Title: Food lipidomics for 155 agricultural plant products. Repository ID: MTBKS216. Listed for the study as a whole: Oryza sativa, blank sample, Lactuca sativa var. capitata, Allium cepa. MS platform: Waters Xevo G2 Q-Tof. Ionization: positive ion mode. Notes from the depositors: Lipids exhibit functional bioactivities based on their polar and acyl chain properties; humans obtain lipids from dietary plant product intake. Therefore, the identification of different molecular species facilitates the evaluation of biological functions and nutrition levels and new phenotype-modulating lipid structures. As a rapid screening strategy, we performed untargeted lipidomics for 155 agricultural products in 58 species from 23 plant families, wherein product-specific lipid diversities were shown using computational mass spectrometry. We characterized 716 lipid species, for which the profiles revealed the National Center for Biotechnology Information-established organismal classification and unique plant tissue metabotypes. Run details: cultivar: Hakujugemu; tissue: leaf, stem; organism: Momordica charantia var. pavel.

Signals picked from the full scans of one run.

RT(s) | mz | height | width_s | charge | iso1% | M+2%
3 | 241.213 | 3.8e2 | 3 | - | - | -
3 | 391.281 | 3.3e2 | 2 | - | - | -
4 | 149.021 | 3.4e2 | 3 | - | - | -
4 | 147.931 | 7.9e2 | 2 | - | - | -
5 | 170.129 | 7.3e2 | 10 | - | - | -
6 | 188.954 | 1.3e3 | 2 | - | - | -
7 | 391.279 | 3.4e2 | 2 | - | - | -
7 | 131.110 | 3.4e2 | 2 | - | - | -
7 | 197.002 | 3.6e2 | 3 | - | - | -
7 | 147.932 | 7.9e2 | 8 | - | - | -
8 | 144.982 | 5.6e2 | 6 | - | - | -
8 | 188.959 | 8.0e2 | 6 | - | - | -
8 | 182.983 | 3.6e2 | 2 | - | - | -
8 | 196.997 | 5.0e2 | 2 | - | - | -
9 | 188.956 | 5.5e2 | 2 | - | - | -
10 | 171.137 | 4.7e2 | 2 | - | - | -
10 | 188.960 | 6.9e2 | 3 | - | - | -
11 | 183.151 | 3.3e2 | 3 | - | - | -
11 | 129.102 | 4.1e2 | 2 | - | - | -
12 | 171.150 | 8.4e2 | 9 | - | - | -
12 | 169.131 | 3.6e2 | 4 | - | - | -
13 | 197.002 | 3.5e2 | 4 | - | - | -
14 | 849.397 | 1.0e3 | 2 | - | - | -
14 | 165.052 | 4.6e2 | 2 | - | - | -
14 | 305.109 | 1.1e3 | 2 | - | - | -
14 | 265.156 | 9.1e2 | 6 | - | - | -
14 | 185.086 | 4.4e2 | 4 | - | - | -
15 | 170.067 | 1.1e3 | 4 | - | - | -
15 | 150.074 | 8.7e2 | 3 | - | - | -
15 | 317.096 | 3.5e2 | 5 | - | - | -
15 | 203.077 | 3.3e2 | 2 | - | - | -
15 | 851.419 | 7.8e2 | 5 | 1 | 67 | -
15 | 122.922 | 6.9e2 | 2 | - | - | -
15 | 143.054 | 4.6e2 | 5 | - | - | -
15 | 289.072 | 4.6e2 | 1 | - | - | -
16 | 176.010 | 1.2e3 | 2 | - | - | -
16 | 425.156 | 8.6e2 | 6 | - | - | -
16 | 150.079 | 7.1e2 | 4 | - | - | -
16 | 303.048 | 7.0e2 | 8 | - | - | -
16 | 212.122 | 3.6e2 | 3 | - | - | -
16 | 175.120 | 8.3e2 | 7 | - | - | -
16 | 235.156 | 8.1e2 | 4 | - | - | -
16 | 359.106 | 6.8e2 | 3 | - | - | -
16 | 188.069 | 6.3e2 | 4 | - | - | -
16 | 195.123 | 5.6e2 | 4 | - | - | -
16 | 123.055 | 5.3e2 | 6 | - | - | -
16 | 255.102 | 3.3e2 | 4 | - | - | -
17 | 183.186 | 1.5e3 | 5 | - | - | -
17 | 156.043 | 1.3e3 | 3 | - | - | -
17 | 689.363 | 1.1e3 | 6 | - | - | -
17 | 130.158 | 8.0e2 | 5 | - | - | -
17 | 289.032 | 5.8e2 | 4 | - | - | -
17 | 130.050 | 4.6e2 | 5 | - | - | -
17 | 240.152 | 3.8e2 | 5 | - | - | -
17 | 317.038 | 3.7e2 | 3 | - | - | -
17 | 145.051 | 3.6e2 | 3 | - | - | -
17 | 205.096 | 3.5e2 | 5 | - | - | -
17 | 305.065 | 1.6e3 | 3 | - | - | -
17 | 175.117 | 1.5e3 | 5 | - | - | -
17 | 409.160 | 1.1e3 | 3 | - | - | -
17 | 289.089 | 1.1e3 | 5 | - | - | -
17 | 182.191 | 1.0e3 | 5 | - | - | -
17 | 235.077 | 7.8e2 | 5 | - | - | -
17 | 190.098 | 6.6e2 | 4 | - | - | -
17 | 188.073 | 4.9e2 | 3 | - | - | -
17 | 169.084 | 3.4e2 | 5 | - | - | -
18 | 156.154 | 8.9e2 | 3 | - | - | -
18 | 287.056 | 8.1e2 | 2 | - | - | -
18 | 135.098 | 5.2e2 | 4 | - | - | -
18 | 245.001 | 3.8e2 | 4 | - | - | -
18 | 709.382 | 3.5e2 | 3 | - | - | -
18 | 197.117 | 9.8e2 | 7 | - | - | -
18 | 343.063 | 9.1e2 | 4 | - | - | -
18 | 235.081 | 8.0e2 | 2 | - | - | -
18 | 305.104 | 6.4e2 | 3 | - | - | -
18 | 203.055 | 6.2e2 | 6 | - | - | -
18 | 289.096 | 5.2e2 | 3 | - | - | -
18 | 847.366 | 3.5e2 | 2 | - | - | -
19 | 224.076 | 6.7e2 | 6 | - | - | -
19 | 487.077 | 4.2e2 | 2 | - | - | -
19 | 209.201 | 3.3e2 | 3 | - | - | -
19 | 499.158 | 1.4e3 | 3 | 1 | 16 | -
19 | 171.030 | 5.2e2 | 3 | - | - | -
19 | 149.928 | 5.0e2 | 7 | - | - | -
19 | 707.378 | 4.9e2 | 6 | - | - | -
19 | 249.097 | 4.0e2 | 1 | - | - | -
19 | 207.051 | 9.4e2 | 2 | - | - | -
19 | 371.151 | 8.0e2 | 4 | - | - | -
19 | 483.186 | 6.3e2 | 1 | - | - | -
19 | 190.956 | 6.1e2 | 6 | - | - | -
19 | 270.117 | 5.6e2 | 2 | - | - | -
19 | 333.173 | 5.4e2 | 2 | - | - | -
19 | 143.036 | 5.2e2 | 1 | - | - | -
19 | 155.105 | 4.1e2 | 4 | - | - | -
20 | 254.130 | 5.8e2 | 2 | - | - | -
20 | 167.106 | 5.6e2 | 2 | - | - | -
20 | 295.095 | 5.0e2 | 2 | - | - | -
20 | 185.117 | 4.4e2 | 4 | - | - | -
20 | 259.078 | 3.7e2 | 5 | - | - | -
20 | 135.115 | 3.7e2 | 3 | - | - | -
20 | 487.202 | 1.1e3 | 1 | - | - | -
20 | 207.137 | 7.4e2 | 2 | - | - | -
20 | 197.003 | 3.7e2 | 1 | - | - | -
20 | 208.133 | 1.0e3 | 4 | - | - | -
20 | 478.229 | 7.8e2 | 6 | - | - | -
20 | 635.422 | 4.0e2 | 3 | - | - | -
20 | 210.155 | 3.9e2 | 1 | - | - | -
20 | 137.061 | 3.5e2 | 2 | - | - | -
21 | 171.148 | 1.6e3 | 6 | - | - | -
21 | 209.154 | 1.1e3 | 9 | - | - | -
21 | 208.136 | 1.1e3 | 3 | - | - | -
21 | 147.932 | 8.8e2 | 5 | - | - | -
21 | 191.143 | 7.9e2 | 4 | - | - | -
21 | 223.129 | 5.1e2 | 3 | - | - | -
21 | 155.109 | 4.5e2 | 2 | - | - | -
21 | 167.109 | 4.2e2 | 3 | - | - | -
21 | 209.151 | 1.4e3 | 7 | - | - | -
21 | 487.186 | 8.5e2 | 2 | - | - | -
21 | 793.426 | 4.8e2 | 2 | - | - | -
21 | 183.099 | 4.2e2 | 6 | - | - | -
21 | 486.180 | 4.0e2 | 4 | - | - | -
21 | 668.430 | 3.6e2 | 3 | - | - | -
21 | 484.190 | 3.5e2 | 3 | - | - | -
21 | 227.156 | 1.1e3 | 3 | - | - | -
21 | 469.204 | 8.3e2 | 3 | - | - | -
21 | 295.101 | 7.1e2 | 5 | - | - | -
21 | 483.171 | 5.0e2 | 3 | - | - | -
21 | 231.150 | 9.8e2 | 4 | - | - | -
21 | 295.108 | 8.6e2 | 2 | - | - | -
21 | 653.430 | 4.2e2 | 4 | - | - | -
21 | 181.117 | 3.6e2 | 3 | - | - | -
21 | 195.138 | 3.3e2 | 3 | - | - | -
22 | 241.141 | 5.7e2 | 2 | - | - | -
22 | 211.133 | 5.2e2 | 2 | - | - | -
22 | 335.198 | 6.5e2 | 3 | - | - | -
22 | 467.270 | 4.2e2 | 3 | - | - | -
22 | 207.156 | 3.9e2 | 2 | - | - | -
22 | 146.980 | 3.7e2 | 2 | - | - | -
22 | 183.145 | 3.5e2 | 3 | - | - | -
23 | 225.135 | 7.3e2 | 3 | - | - | -
23 | 469.214 | 6.8e2 | 2 | - | - | -
23 | 149.930 | 6.5e2 | 10 | - | - | -
23 | 268.192 | 6.4e2 | 3 | - | - | -
23 | 197.121 | 6.3e2 | 2 | - | - | -
23 | 226.146 | 6.2e2 | 4 | - | - | -
23 | 208.121 | 5.2e2 | 2 | - | - | -
23 | 169.124 | 5.0e2 | 4 | - | - | -
23 | 135.117 | 3.3e2 | 5 | - | - | -
23 | 187.126 | 7.0e2 | 3 | - | - | -
23 | 188.957 | 5.6e2 | 7 | - | - | -
24 | 187.123 | 7.4e2 | 4 | - | - | -
24 | 180.102 | 6.5e2 | 4 | - | - | -
24 | 183.096 | 3.7e2 | 1 | - | - | -
24 | 336.051 | 5.3e2 | 4 | - | - | -
24 | 334.053 | 4.5e2 | 2 | - | - | -
24 | 241.150 | 4.4e2 | 2 | - | - | -
24 | 249.140 | 3.8e2 | 1 | - | - | -
24 | 213.145 | 3.3e2 | 2 | - | - | -
24 | 287.093 | 7.9e2 | 4 | - | - | -
24 | 439.350 | 5.2e2 | 2 | - | - | -
24 | 437.352 | 3.3e2 | 2 | - | - | -
24 | 409.355 | 4.1e2 | 2 | - | - | -
25 | 188.960 | 5.4e2 | 2 | - | - | -
25 | 146.973 | 4.3e2 | 2 | - | - | -
25 | 190.953 | 3.6e2 | 2 | - | - | -
25 | 178.122 | 5.6e2 | 6 | - | - | -
25 | 185.153 | 4.6e2 | 2 | - | - | -
25 | 226.179 | 5.1e2 | 2 | - | - | -
26 | 218.052 | 8.9e2 | 2 | - | - | -
26 | 170.129 | 7.6e2 | 13 | - | - | -
26 | 409.341 | 6.0e2 | 2 | - | - | -
26 | 195.140 | 3.4e2 | 2 | - | - | -
26 | 171.151 | 8.3e2 | 2 | - | - | -
26 | 830.507 | 5.5e2 | 2 | - | - | -
26 | 287.089 | 6.6e2 | 3 | - | - | -
26 | 187.126 | 4.7e2 | 3 | - | - | -
27 | 190.959 | 6.1e2 | 3 | - | - | -
27 | 666.461 | 3.7e2 | 3 | - | - | -
27 | 181.124 | 1.0e3 | 3 | - | - | -
27 | 199.132 | 8.8e2 | 5 | - | - | -
27 | 188.957 | 6.6e2 | 5 | - | - | -
27 | 409.348 | 6.6e2 | 5 | - | - | -
27 | 391.281 | 5.5e2 | 1 | - | - | -
27 | 410.352 | 3.3e2 | 2 | - | - | -
27 | 181.120 | 1.2e3 | 6 | - | - | -
28 | 196.999 | 5.7e2 | 3 | - | - | -
28 | 190.955 | 5.3e2 | 2 | - | - | -
28 | 657.398 | 3.7e2 | 8 | - | - | -
28 | 199.179 | 1.3e3 | 2 | - | - | -
28 | 178.116 | 4.8e2 | 2 | - | - | -
29 | 270.203 | 1.3e3 | 3 | - | - | -
29 | 144.972 | 4.7e2 | 2 | - | - | -
29 | 819.453 | 1.3e3 | 8 | 1 | 63 | -
29 | 283.157 | 1.1e3 | 4 | - | - | -
29 | 155.970 | 4.4e2 | 3 | - | - | -
29 | 830.493 | 8.6e2 | 5 | - | - | -
29 | 816.503 | 4.6e2 | 2 | - | - | -
29 | 287.082 | 3.8e2 | 2 | - | - | -
29 | 144.981 | 6.8e2 | 1 | - | - | -
30 | 146.982 | 4.0e2 | 3 | - | - | -
30 | 199.179 | 1.4e3 | 5 | - | - | -
30 | 228.197 | 5.9e2 | 7 | - | - | -
30 | 284.160 | 5.4e2 | 1 | - | - | -
30 | 831.500 | 4.9e2 | 3 | - | - | -
30 | 617.388 | 5.8e2 | 2 | - | - | -
30 | 171.152 | 5.2e2 | 2 | - | - | -
31 | 835.438 | 4.2e2 | 2 | - | - | -
31 | 171.143 | 5.0e2 | 2 | - | - | -
31 | 321.050 | 3.6e2 | 3 | - | - | -
31 | 813.483 | 3.6e2 | 1 | - | - | -
31 | 419.327 | 9.3e2 | 3 | - | - | -
31 | 149.021 | 5.2e2 | 8 | - | - | -
31 | 364.083 | 5.1e2 | 3 | - | - | -
32 | 420.336 | 4.6e2 | 4 | - | - | -
32 | 249.203 | 7.3e2 | 1 | - | - | -
32 | 199.133 | 5.7e2 | 1 | - | - | -
32 | 362.077 | 5.0e2 | 1 | - | - | -
32 | 830.486 | 1.4e3 | 3 | - | - | -
32 | 114.092 | 6.4e2 | 2 | - | - | -
32 | 118.084 | 4.5e2 | 1 | - | - | -
32 | 835.431 | 3.9e2 | 2 | - | - | -
32 | 523.342 | 3.8e2 | 1 | - | - | -
33 | 185.108 | 5.4e2 | 2 | - | - | -
33 | 199.166 | 4.6e2 | 3 | - | - | -
33 | 813.471 | 4.3e2 | 2 | - | - | -
33 | 817.430 | 6.4e2 | 2 | - | - | -
33 | 391.336 | 3.9e2 | 9 | - | - | -
33 | 215.159 | 8.9e2 | 5 | - | - | -
33 | 830.497 | 8.4e2 | 2 | - | - | -
33 | 362.083 | 7.9e2 | 2 | - | - | -
33 | 190.958 | 7.9e2 | 5 | - | - | -
34 | 813.494 | 7.5e2 | 1 | - | - | -
34 | 196.999 | 9.2e2 | 1 | - | - | -
34 | 523.336 | 5.3e2 | 2 | - | - | -
34 | 149.933 | 4.3e2 | 2 | - | - | -
34 | 215.155 | 9.6e2 | 5 | - | - | -
34 | 816.505 | 5.0e2 | 7 | - | - | -
35 | 144.979 | 4.1e2 | 5 | - | - | -
36 | 619.412 | 3.7e2 | 4 | - | - | -
37 | 169.132 | 3.6e2 | 11 | - | - | -
37 | 523.342 | 4.2e2 | 7 | - | - | -
38 | 188.957 | 8.4e2 | 7 | - | - | -
38 | 184.099 | 7.7e2 | 7 | - | - | -
39 | 147.931 | 9.9e2 | 16 | - | - | -
39 | 185.107 | 1.1e3 | 6 | - | - | -
39 | 654.444 | 6.1e2 | 4 | - | - | -
39 | 600.390 | 4.8e2 | 2 | - | - | -
39 | 170.129 | 4.8e2 | 7 | - | - | -
39 | 391.333 | 4.4e2 | 4 | - | - | -
40 | 817.428 | 6.8e2 | 4 | - | - | -
40 | 149.024 | 3.6e2 | 12 | - | - | -
40 | 196.997 | 3.4e2 | 3 | - | - | -
41 | 199.169 | 3.8e2 | 6 | - | - | -
42 | 438.344 | 1.4e3 | 5 | - | - | -
42 | 401.321 | 5.9e2 | 3 | - | - | -
42 | 812.485 | 5.7e2 | 6 | - | - | -
42 | 155.972 | 3.3e2 | 4 | - | - | -
42 | 617.405 | 4.9e2 | 6 | - | - | -
42 | 391.339 | 6.5e2 | 3 | 1 | 28 | -
42 | 674.374 | 5.3e2 | 2 | - | - | -
42 | 695.490 | 3.6e2 | 4 | - | - | -
43 | 181.123 | 6.4e2 | 3 | - | - | -
43 | 600.401 | 4.4e2 | 8 | - | - | -
43 | 657.385 | 1.4e3 | 4 | - | - | -
43 | 409.348 | 7.4e2 | 6 | - | - | -
43 | 666.457 | 1.2e3 | 7 | - | - | -
43 | 673.371 | 5.4e2 | 2 | - | - | -
43 | 144.982 | 4.5e2 | 12 | - | - | -
43 | 226.195 | 4.5e2 | 1 | - | - | -
43 | 182.985 | 3.6e2 | 2 | - | - | -
43 | 600.384 | 4.2e2 | 3 | - | - | -
44 | 694.487 | 1.2e3 | 2 | - | - | -
44 | 420.336 | 1.0e3 | 6 | - | - | -
44 | 171.151 | 8.3e2 | 2 | - | - | -
44 | 213.149 | 8.1e2 | 4 | - | - | -
44 | 343.233 | 3.3e2 | 1 | - | - | -
44 | 812.466 | 5.5e2 | 3 | - | - | -
44 | 271.142 | 4.3e2 | 3 | - | - | -
44 | 654.458 | 4.1e2 | 4 | - | - | -
44 | 859.520 | 1.6e3 | 2 | 1 | 25 | -
44 | 213.146 | 8.2e2 | 3 | - | - | -
44 | 125.095 | 4.9e2 | 1 | - | - | -
44 | 149.022 | 3.5e2 | 1 | - | - | -
45 | 599.392 | 1.5e3 | 3 | - | - | -
45 | 680.482 | 5.4e2 | 3 | - | - | -
45 | 653.455 | 9.1e2 | 1 | - | - | -
45 | 650.425 | 3.5e2 | 2 | - | - | -
45 | 149.930 | 9.5e2 | 16 | - | - | -
45 | 190.959 | 6.3e2 | 13 | - | - | -
45 | 653.428 | 4.8e2 | 2 | - | - | -
45 | 409.355 | 5.6e2 | 3 | - | - | -
45 | 439.350 | 4.5e2 | 4 | - | - | -
46 | 865.482 | 4.8e2 | 2 | - | - | -
47 | 199.164 | 5.6e2 | 4 | - | - | -
47 | 420.334 | 8.3e2 | 5 | - | - | -
48 | 270.201 | 1.3e3 | 5 | - | - | -
48 | 270.206 | 1.3e3 | 4 | - | - | -
48 | 149.931 | 6.2e2 | 6 | - | - | -
49 | 523.347 | 4.1e2 | 3 | - | - | -
49 | 271.098 | 3.5e2 | 6 | - | - | -
49 | 391.277 | 3.9e2 | 3 | - | - | -
50 | 202.122 | 1.1e3 | 7 | - | - | -
50 | 182.987 | 3.8e2 | 4 | - | - | -
53 | 170.128 | 6.6e2 | 11 | - | - | -
53 | 191.178 | 4.6e2 | 2 | - | - | -
53 | 169.133 | 6.2e2 | 2 | - | - | -
53 | 697.468 | 4.2e2 | 3 | - | - | -
53 | 794.469 | 3.8e2 | 5 | - | - | -
53 | 197.001 | 3.7e2 | 4 | - | - | -
53 | 325.240 | 4.0e2 | 6 | - | - | -
54 | 439.354 | 8.8e2 | 5 | - | - | -
54 | 181.122 | 4.1e2 | 3 | - | - | -
54 | 199.162 | 4.0e2 | 2 | - | - | -
54 | 288.291 | 9.8e2 | 5 | - | - | -
54 | 209.188 | 4.4e2 | 3 | - | - | -
54 | 293.209 | 6.3e2 | 6 | - | - | -
55 | 171.150 | 9.4e2 | 5 | - | - | -
55 | 211.129 | 4.5e2 | 2 | - | - | -
55 | 181.118 | 4.4e2 | 2 | - | - | -
55 | 227.165 | 1.4e3 | 2 | - | - | -
55 | 149.935 | 5.9e2 | 2 | - | - | -
55 | 155.969 | 4.7e2 | 2 | - | - | -
55 | 118.085 | 3.7e2 | 1 | - | - | -
55 | 439.357 | 8.7e2 | 4 | - | - | -
55 | 855.499 | 4.7e2 | 9 | - | - | -
56 | 190.959 | 6.0e2 | 1 | - | - | -
56 | 698.475 | 5.6e2 | 2 | - | - | -
56 | 149.021 | 5.0e2 | 3 | - | - | -
56 | 149.927 | 4.0e2 | 3 | - | - | -
56 | 523.340 | 3.4e2 | 1 | - | - | -
56 | 188.957 | 7.5e2 | 15 | - | - | -
56 | 855.483 | 4.5e2 | 6 | 1 | 39 | -
56 | 188.963 | 4.0e2 | 4 | - | - | -
56 | 435.303 | 6.6e2 | 2 | - | - | -
56 | 128.108 | 5.2e2 | 5 | - | - | -
56 | 794.442 | 4.2e2 | 1 | - | - | -
56 | 181.123 | 1.0e3 | 3 | - | - | -
57 | 190.957 | 8.7e2 | 6 | - | - | -
57 | 337.257 | 4.7e2 | 3 | - | - | -
57 | 289.288 | 3.5e2 | 2 | - | - | -
57 | 854.490 | 1.0e3 | 8 | - | - | -
58 | 696.467 | 1.5e3 | 8 | 1 | 34 | -
58 | 710.478 | 6.7e2 | 4 | 1 | 52 | -
58 | 454.329 | 4.9e2 | 4 | - | - | -
58 | 293.215 | 4.4e2 | 2 | - | - | -
59 | 435.296 | 1.5e3 | 7 | - | - | -
59 | 409.346 | 7.7e2 | 5 | - | - | -
59 | 111.090 | 4.7e2 | 4 | - | - | -
59 | 402.327 | 3.9e2 | 2 | - | - | -
59 | 661.434 | 4.8e2 | 7 | - | - | -
59 | 738.522 | 3.8e2 | 5 | - | - | -
59 | 701.443 | 3.3e2 | 5 | - | - | -
60 | 643.425 | 8.4e2 | 4 | 1 | 63 | -
60 | 701.413 | 6.4e2 | 2 | - | - | -
60 | 420.331 | 5.9e2 | 5 | - | - | -
61 | 435.291 | 1.2e3 | 4 | - | - | -
61 | 235.169 | 3.4e2 | 3 | - | - | -
62 | 317.195 | 6.3e2 | 4 | - | - | -
62 | 199.171 | 4.5e2 | 4 | - | - | -
62 | 197.007 | 3.6e2 | 2 | - | - | -
62 | 220.167 | 3.6e2 | 2 | - | - | -
62 | 128.108 | 4.5e2 | 2 | - | - | -
62 | 391.335 | 4.3e2 | 5 | - | - | -
63 | 480.355 | 4.4e2 | 2 | - | - | -
63 | 149.931 | 1.0e3 | 9 | - | - | -
63 | 188.960 | 7.1e2 | 5 | - | - | -
63 | 438.347 | 6.9e2 | 3 | - | - | -
63 | 391.277 | 4.0e2 | 4 | - | - | -
63 | 301.216 | 3.3e2 | 3 | - | - | -
63 | 190.960 | 7.1e2 | 2 | - | - | -
63 | 139.041 | 3.9e2 | 1 | - | - | -
64 | 659.403 | 3.3e2 | 2 | - | - | -
64 | 221.120 | 3.3e2 | 3 | - | - | -
65 | 170.128 | 6.1e2 | 2 | - | - | -
65 | 111.094 | 4.1e2 | 2 | - | - | -
65 | 190.957 | 7.2e2 | 8 | - | - | -
66 | 197.000 | 5.1e2 | 6 | - | - | -
66 | 170.132 | 7.0e2 | 5 | - | - | -
66 | 199.160 | 4.3e2 | 2 | - | - | -
66 | 601.420 | 3.4e2 | 2 | - | - | -
67 | 599.410 | 5.7e2 | 2 | - | - | -
67 | 147.937 | 5.7e2 | 1 | - | - | -
67 | 139.120 | 4.0e2 | 3 | - | - | -
68 | 188.960 | 6.8e2 | 2 | - | - | -
68 | 149.027 | 4.5e2 | 4 | - | - | -
68 | 437.348 | 4.5e2 | 3 | - | - | -
68 | 347.241 | 3.9e2 | 3 | - | - | -
68 | 301.224 | 3.6e2 | 1 | - | - | -
69 | 171.140 | 4.6e2 | 2 | - | - | -
69 | 144.984 | 5.7e2 | 6 | - | - | -
70 | 199.175 | 4.8e2 | 2 | - | - | -
70 | 296.223 | 3.6e2 | 5 | - | - | -
70 | 599.415 | 5.1e2 | 2 | 1 | 60 | -
70 | 118.085 | 3.5e2 | 3 | - | - | -
70 | 419.321 | 3.3e2 | 2 | - | - | -
70 | 188.956 | 9.2e2 | 1 | - | - | -
70 | 169.130 | 7.8e2 | 2 | - | - | -
70 | 599.396 | 5.8e2 | 4 | - | - | -
71 | 347.242 | 3.5e2 | 2 | - | - | -
71 | 213.184 | 5.3e2 | 2 | - | - | -
